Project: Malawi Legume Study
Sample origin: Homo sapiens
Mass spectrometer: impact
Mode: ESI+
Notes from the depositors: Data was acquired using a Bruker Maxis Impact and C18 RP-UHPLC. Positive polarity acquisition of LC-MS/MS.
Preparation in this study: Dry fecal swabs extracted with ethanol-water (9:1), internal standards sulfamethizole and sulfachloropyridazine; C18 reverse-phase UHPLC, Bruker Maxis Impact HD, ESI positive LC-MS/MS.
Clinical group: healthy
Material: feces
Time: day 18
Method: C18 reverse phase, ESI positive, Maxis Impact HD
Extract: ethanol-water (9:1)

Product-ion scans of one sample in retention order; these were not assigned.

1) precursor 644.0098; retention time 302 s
284.7633 ... 674; 295.1515 ... 674; 316.9504 ... 1088; 419.4856 ... 777; 454.1763 ... 674; 466.9980 ... 1191; 468.2129 ... 933; 485.1998 ... 751; 501.7844 ... 674; 523.6028 ... 725; 539.2379 ... 725; 542.1289 ... 699; 556.1671 ... 725; 560.6055 ... 674; 561.2723 ... 1348; 573.0173 ... 725; 580.9470 ... 699; 594.3354 ... 751; 595.3552 ... 751; 598.9678 ... 725; 640.9659 ... 1166; 644.0087 ... 10000

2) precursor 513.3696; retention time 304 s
142.0273 ... 1558; 181.0956 ... 1038; 182.1024 ... 934; 211.9203 ... 831; 217.0610 ... 1038; 244.0879 ... 831; 278.0885 ... 1003; 327.0199 ... 1177; 390.8505 ... 1038; 407.1917 ... 1246; 411.3531 ... 1072; 415.1959 ... 1038; 454.1923 ... 1038; 463.5058 ... 1107; 465.2513 ... 2076; 467.2521 ... 831; 470.0267 ... 865; 493.2527 ... 2076; 503.7246 ... 1038; 504.6528 ... 934; 511.2943 ... 1349; 513.3712 ... 10000

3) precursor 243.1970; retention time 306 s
81.0670 ... 1514; 95.0847 ... 1136; 97.1029 ... 978; 99.0749 ... 978; 122.0784 ... 978; 123.1142 ... 1324; 133.1037 ... 1167; 137.0030 ... 662; 137.0950 ... 631; 149.9982 ... 726; 157.0324 ... 947; 189.1636 ... 3469; 198.1378 ... 1136; 198.2078 ... 947; 209.0907 ... 1167; 210.0138 ... 915; 215.0215 ... 1136; 222.0022 ... 694; 225.1832 ... 789; 236.0934 ... 694; 239.1080 ... 662; 243.1959 ... 10000

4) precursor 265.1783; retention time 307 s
120.9905 ... 660; 178.9361 ... 944; 183.0214 ... 660; 202.1219 ... 912; 206.0839 ... 660; 207.0968 ... 723; 207.1274 ... 818; 215.0099 ... 818; 217.0749 ... 660; 221.0235 ... 660; 221.0484 ... 818; 223.0981 ... 755; 228.1104 ... 818; 228.1401 ... 944; 230.0907 ... 786; 232.0722 ... 975; 243.0948 ... 723; 244.9658 ... 755; 249.0974 ... 975; 250.9373 ... 755; 260.9197 ... 975; 265.1763 ... 10000

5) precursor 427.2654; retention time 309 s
76.9701 ... 579; 85.0981 ... 599; 148.1301 ... 517; 152.8900 ... 599; 154.9340 ... 558; 161.0387 ... 558; 171.0679 ... 558; 198.0571 ... 661; 211.2044 ... 1426; 247.2221 ... 558; 254.2226 ... 537; 257.2180 ... 517; 259.2171 ... 537; 285.1601 ... 1013; 285.1979 ... 599; 285.2434 ... 10000; 286.2538 ... 2788; 294.1986 ... 682; 305.2274 ... 517; 345.0200 ... 661; 361.1955 ... 682; 393.0606 ... 599

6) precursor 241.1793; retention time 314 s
107.0846 ... 627; 123.1170 ... 957; 134.0269 ... 627; 137.0985 ... 660; 142.1263 ... 1287; 162.0412 ... 792; 163.0714 ... 693; 172.9564 ... 858; 179.0664 ... 1122; 196.9934 ... 660; 198.0156 ... 726; 203.2262 ... 1122; 207.1609 ... 792; 217.1184 ... 1056; 219.0187 ... 528; 232.9365 ... 561; 234.9811 ... 726; 241.1798 ... 10000

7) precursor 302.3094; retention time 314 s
102.9699 ... 773; 133.0390 ... 480; 144.0993 ... 533; 148.8966 ... 613; 186.9976 ... 480; 229.0881 ... 533; 237.1507 ... 613; 241.1552 ... 933; 249.1805 ... 746; 254.2355 ... 693; 271.1346 ... 693; 284.2713 ... 453; 297.9321 ... 507; 302.3067 ... 10000

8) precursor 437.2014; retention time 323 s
123.0464 ... 887; 131.0887 ... 826; 161.1350 ... 765; 167.0421 ... 1071; 199.0014 ... 765; 209.9678 ... 978; 235.0800 ... 917; 251.0497 ... 887; 299.2591 ... 10000; 302.9994 ... 795; 331.2054 ... 917; 333.0290 ... 765; 349.1081 ... 826; 352.9265 ... 1009; 362.1259 ... 917; 389.4116 ... 1071; 395.4453 ... 795; 412.9375 ... 856; 415.1705 ... 795; 434.7131 ... 887; 435.3481 ... 948; 437.2010 ... 2998

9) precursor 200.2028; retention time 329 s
74.9312 ... 844; 84.9587 ... 1331; 88.0771 ... 714; 97.9890 ... 746; 116.1089 ... 1234; 138.9617 ... 746; 155.9759 ... 844; 166.0963 ... 1039; 176.9740 ... 649; 178.1068 ... 519; 181.0883 ... 746; 188.1012 ... 1299; 200.2031 ... 10000

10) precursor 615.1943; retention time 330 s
113.0062 ... 1050; 246.9260 ... 1076; 285.9542 ... 971; 286.0741 ... 1602; 287.9453 ... 1155; 291.9401 ... 1129; 466.7667 ... 997; 476.2286 ... 1024; 483.1671 ... 1155; 484.1540 ... 971; 485.1237 ... 1155; 485.1537 ... 1837; 493.8653 ... 1234; 531.7064 ... 1234; 545.4167 ... 1050; 557.1912 ... 1837; 565.5560 ... 1050; 586.1658 ... 1785; 587.1862 ... 2257; 597.1942 ... 1024; 613.1708 ... 1260; 615.1987 ... 10000

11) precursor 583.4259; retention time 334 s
84.9982 ... 527; 117.9967 ... 544; 136.9275 ... 544; 151.0871 ... 478; 247.0444 ... 511; 293.1802 ... 775; 311.1929 ... 3328; 311.3871 ... 544; 312.1848 ... 461; 327.2513 ... 461; 329.1997 ... 6030; 330.1989 ... 1813; 331.2116 ... 626; 342.0329 ... 576; 347.2107 ... 4216; 348.2154 ... 1862; 411.1786 ... 494; 489.2021 ... 494; 551.7681 ... 511; 580.5499 ... 478; 581.3533 ... 461; 583.4210 ... 10000

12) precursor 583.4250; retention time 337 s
293.1792 ... 1526; 311.1910 ... 7476; 312.1930 ... 1271; 313.1903 ... 300; 315.1809 ... 232; 329.2012 ... 8574; 330.2059 ... 1342; 331.2049 ... 220; 347.2117 ... 6963; 348.2146 ... 1432; 583.4246 ... 10000

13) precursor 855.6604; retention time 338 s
293.1809 ... 713; 311.1909 ... 3354; 312.1928 ... 523; 317.2083 ... 367; 329.2012 ... 3494; 330.2057 ... 668; 347.2121 ... 3801; 348.2143 ... 518; 583.4252 ... 10000; 584.4276 ... 3506; 585.4309 ... 679

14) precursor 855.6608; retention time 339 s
293.1791 ... 503; 311.1910 ... 2922; 312.1949 ... 516; 317.2028 ... 249; 329.2025 ... 3489; 330.2071 ... 641; 347.2125 ... 3899; 348.2165 ... 435; 349.2203 ... 251; 583.4251 ... 10000; 584.4276 ... 3616; 585.4307 ... 719; 586.4343 ... 233

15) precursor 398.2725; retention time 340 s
115.9462 ... 741; 142.0872 ... 648; 153.0760 ... 671; 180.0983 ... 625; 261.1436 ... 1204; 289.2174 ... 602; 293.1781 ... 671; 311.1885 ... 7915; 312.1985 ... 1320; 329.2007 ... 6411; 334.2823 ... 1620; 334.6663 ... 787; 336.2818 ... 810; 337.1074 ... 602; 347.0838 ... 787; 347.2139 ... 10000; 348.2168 ... 1759; 357.0057 ... 833; 368.0026 ... 695; 373.6942 ... 695; 378.7346 ... 1296; 398.2710 ... 8125

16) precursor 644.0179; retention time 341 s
80.9511 ... 989; 98.9798 ... 678; 168.0593 ... 932; 173.0148 ... 904; 207.7534 ... 1102; 222.1136 ... 876; 229.1428 ... 876; 240.9108 ... 678; 263.0891 ... 706; 282.1844 ... 1102; 357.0565 ... 819; 419.4844 ... 1130; 497.1862 ... 961; 507.8740 ... 1130; 580.4063 ... 819; 597.2361 ... 1074; 599.0648 ... 763; 601.4101 ... 819; 605.4279 ... 1045; 641.0106 ... 763; 642.3508 ... 1384; 644.0169 ... 10000

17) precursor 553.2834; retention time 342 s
128.0724 ... 518; 222.0230 ... 637; 406.2241 ... 711; 419.2225 ... 682; 421.2031 ... 1096; 421.2355 ... 593; 423.2353 ... 770; 424.2275 ... 518; 437.2415 ... 785; 451.2264 ... 578; 495.4533 ... 696; 504.7029 ... 578; 507.2440 ... 1067; 510.0017 ... 518; 522.2650 ... 563; 523.2680 ... 696; 524.2803 ... 741; 525.2603 ... 533; 525.2984 ... 1096; 538.2632 ... 533; 545.1299 ... 533; 553.2786 ... 10000

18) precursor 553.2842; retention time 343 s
133.1001 ... 618; 176.0954 ... 656; 256.9344 ... 543; 277.0238 ... 543; 325.1106 ... 580; 345.1953 ... 1105; 392.1611 ... 562; 405.2108 ... 768; 407.2290 ... 674; 423.2576 ... 974; 450.2367 ... 731; 465.2294 ... 580; 490.0994 ... 787; 494.2383 ... 599; 496.2713 ... 768; 515.0347 ... 787; 523.2681 ... 1011; 525.2952 ... 2341; 529.0214 ... 618; 550.2859 ... 637; 550.6375 ... 1068; 553.2780 ... 10000

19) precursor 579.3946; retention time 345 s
293.2107 ... 401; 309.1717 ... 741; 327.1859 ... 4517; 328.1836 ... 771; 329.1847 ... 220; 345.1963 ... 10000; 346.1988 ... 1448; 347.1972 ... 686; 466.7089 ... 210; 579.3976 ... 7012

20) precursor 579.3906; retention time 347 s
309.1771 ... 1183; 327.1867 ... 4167; 328.1926 ... 887; 345.1969 ... 10000; 346.1986 ... 1267; 347.2014 ... 419; 579.3937 ... 8389

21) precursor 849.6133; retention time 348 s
309.1753 ... 870; 315.1925 ... 1195; 327.1862 ... 3716; 328.1888 ... 719; 345.1968 ... 6421; 346.1997 ... 1158; 579.3942 ... 10000; 580.3972 ... 3628; 581.4008 ... 793

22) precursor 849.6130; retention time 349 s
309.1761 ... 866; 315.1920 ... 1154; 327.1861 ... 3455; 328.1894 ... 568; 345.1963 ... 5908; 346.1991 ... 1002; 579.3947 ... 10000; 580.3968 ... 3518; 581.4001 ... 707

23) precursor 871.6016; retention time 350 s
209.9869 ... 224; 228.0625 ... 309; 315.1916 ... 1129; 327.1844 ... 365; 331.1638 ... 470; 345.1960 ... 1171; 442.7398 ... 210; 445.1761 ... 231; 579.3929 ... 358; 580.3836 ... 337; 596.3220 ... 266; 601.2925 ... 238; 601.3770 ... 10000; 602.3055 ... 238; 602.3819 ... 4045; 603.3843 ... 1164; 605.3718 ... 266; 607.2230 ... 231; 607.3152 ... 252; 607.3900 ... 372; 619.3774 ... 287; 635.3405 ... 358

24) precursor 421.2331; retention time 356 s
99.9859 ... 386; 109.1027 ... 556; 136.9305 ... 464; 146.9823 ... 1438; 159.1273 ... 572; 169.1336 ... 479; 203.0241 ... 742; 203.0459 ... 464; 221.0549 ... 479; 252.2746 ... 510; 254.1528 ... 417; 270.2785 ... 634; 283.0235 ... 495; 294.1043 ... 386; 313.1705 ... 479; 321.1504 ... 1530; 339.2200 ... 402; 376.2006 ... 386; 376.3272 ... 556; 389.1389 ... 417; 389.7057 ... 649; 421.2375 ... 10000

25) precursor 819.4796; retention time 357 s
135.1017 ... 331; 228.9772 ... 378; 263.1100 ... 473; 265.1093 ... 508; 319.2040 ... 331; 321.1453 ... 1229; 322.1403 ... 378; 364.1672 ... 390; 373.1317 ... 378; 386.3238 ... 343; 399.2578 ... 437; 400.1434 ... 343; 416.1656 ... 343; 421.1787 ... 745; 421.2354 ... 10000; 422.2336 ... 2281; 423.2423 ... 473; 433.2170 ... 367; 496.2083 ... 378; 529.7372 ... 367; 642.0067 ... 355; 816.7280 ... 520

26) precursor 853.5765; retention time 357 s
167.1485 ... 419; 184.0758 ... 958; 228.9039 ... 389; 269.0552 ... 404; 313.2869 ... 434; 321.2463 ... 359; 400.2569 ... 524; 416.3114 ... 404; 421.2476 ... 404; 437.1331 ... 359; 454.2903 ... 1497; 527.1556 ... 419; 542.5959 ... 404; 599.2415 ... 389; 619.4771 ... 404; 739.8768 ... 509; 783.1974 ... 509; 788.3173 ... 644; 793.9814 ... 449; 838.9622 ... 449; 850.5188 ... 419; 853.5827 ... 10000

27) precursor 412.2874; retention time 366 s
82.0264 ... 177; 94.0280 ... 122; 138.0556 ... 131; 149.0978 ... 299; 159.1136 ... 118; 166.0814 ... 253; 172.9469 ... 135; 205.1405 ... 126; 212.7979 ... 131; 254.1297 ... 122; 258.2232 ... 126; 304.2658 ... 181; 347.2903 ... 147; 348.2252 ... 147; 348.2892 ... 1031; 359.2057 ... 345; 372.0260 ... 135; 389.1970 ... 152; 397.2564 ... 206; 397.3224 ... 156; 410.2872 ... 164; 412.2873 ... 10000

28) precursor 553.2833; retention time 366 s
152.0766 ... 559; 321.9798 ... 392; 367.3190 ... 511; 393.2149 ... 666; 407.2126 ... 571; 408.2331 ... 630; 421.2330 ... 749; 435.2143 ... 737; 449.2354 ... 868; 452.2470 ... 856; 453.2530 ... 844; 465.2324 ... 1225; 466.2380 ... 677; 475.2046 ... 487; 491.1415 ... 440; 523.2637 ... 737; 524.2806 ... 523; 525.2949 ... 547; 550.6237 ... 701; 551.2658 ... 1320; 551.6360 ... 476; 553.2854 ... 10000

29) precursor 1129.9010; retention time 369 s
149.1340 ... 265; 169.1233 ... 355; 177.1645 ... 450; 191.1800 ... 374; 195.1368 ... 649; 209.1548 ... 451; 223.1724 ... 461; 245.2277 ... 263; 249.1867 ... 520; 263.2012 ... 607; 277.2195 ... 366; 323.2747 ... 607; 341.2856 ... 1327; 342.2867 ... 417; 359.2955 ... 10000; 360.3017 ... 2854; 361.3041 ... 506; 735.5974 ... 645; 736.5979 ... 338; 753.6033 ... 3567; 754.6033 ... 1731; 755.6092 ... 367

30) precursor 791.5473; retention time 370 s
95.0889 ... 547; 109.0974 ... 627; 177.1282 ... 547; 181.1031 ... 607; 397.2434 ... 2834; 410.6934 ... 668; 415.2554 ... 3359; 416.2492 ... 1032; 419.1944 ... 547; 424.2704 ... 627; 433.2631 ... 3623; 434.2677 ... 1700; 451.2785 ... 10000; 452.2830 ... 1174; 453.2765 ... 1842; 469.3010 ... 931; 470.2846 ... 648; 478.8243 ... 607; 614.2160 ... 648; 729.9344 ... 668; 751.7802 ... 648; 791.5447 ... 5933
